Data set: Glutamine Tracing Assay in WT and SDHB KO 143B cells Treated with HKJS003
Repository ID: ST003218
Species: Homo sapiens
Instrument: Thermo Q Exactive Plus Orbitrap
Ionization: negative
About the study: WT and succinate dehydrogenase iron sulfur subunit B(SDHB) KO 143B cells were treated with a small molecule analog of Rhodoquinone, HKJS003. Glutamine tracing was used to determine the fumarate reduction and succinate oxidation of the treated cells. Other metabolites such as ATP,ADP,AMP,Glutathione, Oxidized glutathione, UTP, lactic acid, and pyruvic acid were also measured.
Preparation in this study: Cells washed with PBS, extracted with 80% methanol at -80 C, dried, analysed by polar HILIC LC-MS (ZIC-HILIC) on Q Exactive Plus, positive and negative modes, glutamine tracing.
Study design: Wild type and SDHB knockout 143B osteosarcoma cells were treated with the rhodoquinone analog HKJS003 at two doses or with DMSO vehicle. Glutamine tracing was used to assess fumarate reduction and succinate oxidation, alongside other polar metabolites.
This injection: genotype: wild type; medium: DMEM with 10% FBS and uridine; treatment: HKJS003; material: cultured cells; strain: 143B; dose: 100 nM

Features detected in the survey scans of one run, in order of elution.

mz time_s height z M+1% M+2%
126.019 634 7.4e4 - - -
79.029 634 6.7e4 - - -
222.078 634 6.1e4 - - -
141.066 634 5.7e4 - - -
192.911 636 2.1e5 - - -
90.026 636 7.4e4 - - -
123.030 636 6.8e4 - - -
201.089 636 6.7e4 - - -
219.088 636 6.7e4 - - -
350.861 636 6.6e4 - - -
220.900 636 6.0e4 - - -
221.068 636 5.8e4 - - -
272.884 637 4.7e5 - - -
236.023 639 2.6e5 - - -
104.034 639 6.4e4 - - -
178.903 639 6.2e4 - - -
133.045 639 6.0e4 - - -
335.052 639 1.2e5 - - -
166.974 640 2.8e5 - - -
266.901 640 2.5e5 - - -
88.987 640 1.6e5 - - -
273.884 640 1.0e5 - - -
244.953 642 7.0e4 - - -
119.035 643 6.4e4 - - -
116.079 643 5.7e4 - - -
76.003 644 1.7e5 - - -
275.089 644 1.6e5 1 9 -
101.034 644 7.2e4 - - -
588.076 644 6.9e4 1 58 -
286.119 644 6.2e4 - - -
207.088 644 6.0e4 - - -
613.144 646 1.6e5 - - -
172.070 646 8.1e4 - - -
644.159 646 6.3e4 1 50 17
307.578 646 3.2e5 - - -
672.083 646 2.0e5 - - -
638.145 646 8.1e4 - - -
117.020 647 1.8e5 - - -
107.037 647 1.2e5 - - -
143.035 647 9.7e4 - - -
115.029 647 9.0e4 - - -
308.575 647 8.8e4 - - -
614.155 647 6.9e4 - - -
218.068 647 6.7e4 - - -
163.051 647 6.6e4 - - -
95.060 647 6.3e4 - - -
160.070 647 6.1e4 - - -
199.097 647 5.7e4 - - -
620.175 648 1.6e5 - - -
677.100 648 1.4e5 - - -
669.062 648 7.1e4 1 53 23
639.143 648 6.6e4 - - -
261.073 649 3.3e5 1 8 -
673.080 649 2.9e5 - - -
674.078 649 2.6e5 1 53 19
678.097 649 2.4e5 - - -
310.585 649 2.3e5 2 37 -
305.069 649 1.1e5 2 45 -
615.158 649 1.0e5 - - -
668.064 649 8.9e4 - - -
133.065 649 6.8e4 - - -
308.076 649 2.4e5 - - -
679.094 649 2.2e5 1 64 29
310.086 649 2.0e5 - - -
273.002 649 8.7e4 - - -
229.046 650 2.4e5 1 6 -
409.061 650 1.0e5 - - -
404.044 650 1.0e5 - - -
667.066 650 7.2e4 - - -
410.058 650 6.9e4 1 17 -
150.001 650 6.2e4 - - -
248.054 650 6.1e4 - - -
169.086 650 6.0e4 - - -
117.019 652 2.3e5 - - -
345.025 652 1.3e5 - - -
138.970 652 1.2e5 - - -
232.084 652 1.2e5 - - -
374.943 652 1.1e5 1 15 -
188.094 652 8.2e4 - - -
123.030 652 8.2e4 - - -
155.045 652 7.3e4 - - -
370.969 652 7.0e4 - - -
227.068 652 6.4e4 - - -
79.956 652 5.9e4 - - -
252.915 652 8.7e4 - - -
174.937 653 4.4e5 - - -
118.941 653 2.2e5 - - -
216.981 653 9.5e4 - - -
164.115 653 6.5e4 - - -
372.985 653 3.0e5 1 6 -
254.904 653 9.9e4 - - -
98.955 655 5.1e5 - - -
216.909 655 2.9e5 - - -
402.996 655 2.8e5 1 7 -
196.923 655 1.6e5 - - -
282.953 655 1.0e5 - - -
97.958 655 9.3e4 - - -
197.885 655 8.7e4 - - -
152.059 655 6.9e4 - - -
251.962 656 3.0e5 - - -
259.840 656 2.6e5 - - -
550.937 656 1.4e5 1 23 18
274.965 656 6.5e4 - - -
133.045 656 6.1e4 - - -
602.911 658 9.4e4 - - -
299.007 658 7.5e4 - - -
358.916 658 6.3e4 - - -
116.079 658 5.8e4 - - -
353.900 658 9.3e4 - - -
216.919 659 1.2e5 - - -
169.097 659 8.8e4 - - -
290.968 659 7.5e4 - - -
290.945 659 7.2e4 - - -
186.961 659 5.7e4 - - -
177.022 660 4.4e5 - - -
132.028 660 2.1e5 - - -
188.968 660 7.6e4 - - -
200.173 660 5.9e4 - - -
176.018 662 3.5e5 - - -
294.994 662 1.5e5 - - -
184.954 662 1.1e5 - - -
87.035 662 1.0e5 - - -
136.039 662 5.7e4 - - -
176.935 663 1.0e5 - - -
372.971 663 7.2e4 - - -
169.123 663 6.4e4 - - -
114.018 665 4.3e5 - - -
79.029 665 7.5e4 - - -
117.020 666 1.5e5 - - -
227.105 666 7.6e4 - - -
115.029 666 6.9e4 - - -
172.070 666 6.2e4 - - -
218.068 666 5.7e4 - - -
74.992 668 1.6e5 - - -
458.949 668 1.1e5 - - -
175.024 668 8.5e4 - - -
198.040 668 7.8e4 - - -
219.088 668 6.9e4 - - -
168.990 669 1.8e5 - - -
398.956 669 1.2e5 1 9 -
438.915 669 7.8e4 1 16 -
360.971 671 3.7e5 - - -
604.071 671 8.9e4 1 61 -
482.975 672 3.8e5 1 13 -
251.969 672 1.0e5 - - -
481.978 674 1.9e5 - - -
98.966 674 1.0e5 - - -
80.010 674 6.2e4 - - -
125.023 674 6.1e4 - - -
504.945 675 7.5e4 - - -
127.039 675 6.3e4 - - -
172.051 678 9.0e4 - - -
107.037 678 8.9e4 - - -
143.035 678 8.8e4 - - -
118.004 678 6.8e4 - - -
94.003 679 2.5e5 - - -
137.046 679 1.0e5 - - -
97.003 679 8.4e4 - - -
94.040 679 7.8e4 - - -
149.054 679 6.9e4 - - -
180.077 679 6.4e4 - - -
101.034 679 6.4e4 - - -
369.000 680 2.0e5 - - -
104.024 682 1.1e5 - - -
148.062 682 8.0e4 - - -
158.054 682 7.3e4 - - -
108.032 682 6.1e4 - - -
168.041 682 5.9e4 - - -
91.930 682 5.8e4 - - -
74.992 684 1.5e5 - - -
300.011 684 8.7e4 - - -
182.047 684 7.9e4 - - -
200.173 684 6.8e4 - - -
178.025 685 2.8e5 - - -
176.019 685 7.8e4 - - -
277.106 687 6.2e4 - - -
117.018 690 2.3e5 - - -
216.928 691 1.5e5 - - -
422.088 693 1.1e5 1 14 -
136.051 695 4.6e5 - - -
338.049 695 1.6e5 - - -
344.062 695 1.1e5 - - -
343.066 697 2.0e5 - - -
377.033 697 9.5e4 - - -
376.035 698 3.0e5 - - -
143.915 700 1.6e5 - - -
371.018 700 1.3e5 - - -
370.021 700 4.1e5 - - -
95.916 701 1.2e5 - - -
401.993 701 1.2e5 - - -
408.007 701 1.0e5 - - -
201.089 701 7.3e4 - - -
220.084 701 6.5e4 - - -
197.083 701 6.2e4 - - -
117.019 703 2.2e5 - - -
158.054 703 6.0e4 - - -
116.079 703 5.7e4 - - -
407.010 705 1.6e5 - - -
200.173 705 5.7e4 - - -
74.992 707 1.5e5 - - -
159.893 708 6.6e4 - - -
140.034 708 5.9e4 - - -
117.020 710 1.9e5 - - -
136.990 710 7.0e4 - - -
106.036 710 6.6e4 - - -
119.035 710 6.1e4 - - -
129.029 710 5.8e4 - - -
112.936 711 8.2e4 - - -
601.012 712 6.6e4 1 17 -
74.992 713 1.7e5 - - -
521.985 713 1.4e5 1 55 -
173.118 713 7.8e4 - - -
136.961 713 7.5e4 - - -
178.884 713 6.7e4 - - -
160.892 713 6.0e4 - - -
144.019 713 5.9e4 - - -
220.084 714 6.4e4 - - -
169.123 714 5.9e4 - - -
187.081 714 5.8e4 - - -
180.957 717 5.7e4 - - -
136.949 719 1.1e5 - - -
294.832 719 6.4e4 - - -
118.004 720 8.1e4 - - -
274.881 720 6.0e4 - - -
158.943 721 1.0e5 - - -
350.861 721 9.8e4 - - -
172.070 721 8.1e4 - - -
156.894 721 5.7e4 - - -
176.941 723 7.8e4 - - -
131.043 723 6.3e4 - - -
161.913 723 6.2e4 - - -
168.041 723 5.7e4 - - -
118.950 724 1.0e5 - - -
93.000 724 6.1e4 - - -
206.068 724 5.9e4 - - -
164.115 726 7.4e4 - - -
188.094 726 7.4e4 - - -
273.884 727 1.5e5 - - -
222.078 730 6.0e4 - - -
196.928 730 5.8e4 - - -
238.074 730 5.8e4 - - -
135.038 733 7.4e4 - - -
485.200 733 6.9e4 1 19 -
160.051 735 5.0e5 - - -
184.062 735 3.1e5 - - -
214.073 735 3.0e5 - - -
158.046 735 2.8e5 - - -
117.020 735 2.7e5 - - -
178.062 735 2.5e5 - - -
94.003 735 2.5e5 - - -
135.030 735 2.5e5 - - -
132.019 735 1.7e5 - - -
211.073 735 1.7e5 - - -
229.084 735 1.4e5 - - -
143.036 735 1.3e5 - - -
137.046 735 1.3e5 - - -
76.003 735 1.3e5 - - -
155.036 735 1.3e5 - - -
232.084 735 1.3e5 - - -
190.062 735 1.2e5 - - -
104.024 735 1.1e5 - - -
182.047 735 1.1e5 - - -
212.057 735 1.0e5 - - -
97.003 735 9.4e4 - - -
132.039 735 9.4e4 - - -
84.019 735 9.4e4 - - -
117.045 735 9.1e4 - - -
94.040 735 9.0e4 - - -
158.054 735 9.0e4 - - -
147.055 735 8.6e4 - - -
146.046 735 8.5e4 - - -
189.041 735 8.1e4 - - -
187.073 735 8.1e4 - - -
168.041 735 8.1e4 - - -
218.104 735 8.0e4 - - -
201.089 735 7.9e4 - - -
215.068 735 7.9e4 - - -
144.019 735 7.7e4 - - -
194.057 735 7.7e4 - - -
141.066 735 7.7e4 - - -
106.036 735 7.7e4 - - -
119.035 735 7.6e4 - - -
108.032 735 7.4e4 - - -
174.041 735 7.4e4 - - -
164.065 735 7.3e4 - - -
180.041 735 7.2e4 - - -
126.019 735 7.1e4 - - -
164.057 735 7.1e4 - - -
178.073 735 7.0e4 - - -
181.051 735 6.9e4 - - -
163.051 735 6.8e4 - - -
84.027 735 6.6e4 - - -
129.029 735 6.5e4 - - -
133.065 735 6.4e4 - - -
131.043 735 6.3e4 - - -
186.042 735 6.3e4 - - -
197.083 735 6.3e4 - - -
112.003 735 6.1e4 - - -
188.082 735 6.0e4 - - -
124.014 735 5.9e4 - - -
139.014 735 5.9e4 - - -
221.068 735 5.8e4 - - -
79.029 736 9.8e4 - - -
80.010 736 7.6e4 - - -
109.003 736 6.5e4 - - -
72.992 736 6.4e4 - - -
200.173 740 6.1e4 - - -
185.090 742 1.6e5 - - -
319.064 742 6.7e4 - - -
313.186 742 9.4e4 1 12 -
203.088 743 1.1e5 - - -
146.965 743 9.7e4 - - -
115.920 743 8.1e4 - - -
265.057 745 1.8e5 1 5 -
196.910 745 7.7e4 - - -
192.023 748 7.9e4 - - -
440.022 748 7.8e4 - - -
117.020 749 2.3e5 - - -
119.035 749 7.7e4 - - -
178.073 749 5.9e4 - - -
115.021 749 5.8e4 - - -
110.024 750 4.0e5 - - -
326.076 750 2.5e5 - - -
307.069 750 2.2e5 - - -
216.051 750 1.6e5 - - -
331.093 750 1.5e5 - - -
328.090 750 1.3e5 - - -
159.527 750 1.1e5 - - -
308.066 750 1.1e5 - - -
107.037 750 1.0e5 - - -
312.085 750 8.3e4 - - -
324.077 750 8.1e4 - - -
323.073 750 8.0e4 - - -
364.027 750 8.0e4 - - -
172.070 750 6.8e4 - - -
313.083 750 6.3e4 - - -
108.032 750 6.1e4 - - -
444.943 750 5.9e4 - - -
327.087 750 5.9e4 - - -
342.045 751 3.8e5 1 12 -
419.988 751 3.3e5 1 22 4
310.079 751 7.5e4 - - -
330.097 752 2.9e5 - - -
329.094 752 1.5e5 - - -
447.943 752 8.5e4 1 12 -
112.936 752 6.4e4 - - -
311.083 752 6.1e4 - - -
117.020 753 1.6e5 - - -
117.045 753 7.6e4 - - -
88.003 753 6.9e4 - - -
197.083 755 7.4e4 - - -
130.094 755 7.3e4 - - -
187.073 755 5.8e4 - - -
92.032 755 5.7e4 - - -
93.000 756 6.1e4 - - -
186.157 756 5.9e4 - - -
170.996 758 7.6e4 - - -
186.067 758 5.9e4 - - -
150.001 759 6.4e4 - - -
235.953 760 1.2e5 - - -
74.992 762 1.9e5 - - -
131.083 762 9.2e4 - - -
98.966 762 7.1e4 - - -
117.020 768 1.6e5 - - -
182.056 768 7.5e4 - - -
206.068 768 5.8e4 - - -
117.019 772 2.3e5 - - -
235.079 772 1.1e5 - - -
180.041 772 6.9e4 - - -
112.003 772 6.5e4 - - -
115.029 773 8.8e4 - - -
200.173 773 6.3e4 - - -
108.032 773 6.0e4 - - -
141.066 773 6.0e4 - - -
163.051 775 7.1e4 - - -
109.003 775 6.3e4 - - -
139.014 775 6.1e4 - - -
213.084 775 5.8e4 - - -
293.064 776 1.5e5 - - -
195.086 778 3.0e5 - - -
154.946 778 1.3e5 - - -
369.198 778 7.7e4 1 14 -
156.077 779 8.1e4 - - -
93.000 779 6.9e4 - - -
174.101 779 6.1e4 - - -
271.082 779 5.7e4 - - -
241.092 779 5.7e4 - - -
117.020 781 2.2e5 - - -
155.036 781 1.3e5 - - -
118.004 781 1.1e5 - - -
146.046 781 9.8e4 - - -
197.083 781 7.8e4 - - -
172.070 781 7.7e4 - - -
158.054 781 7.1e4 - - -
123.038 781 7.0e4 - - -
164.065 781 7.0e4 - - -
174.041 781 6.8e4 - - -
144.019 781 6.6e4 - - -
167.045 781 6.6e4 - - -
178.073 781 6.5e4 - - -
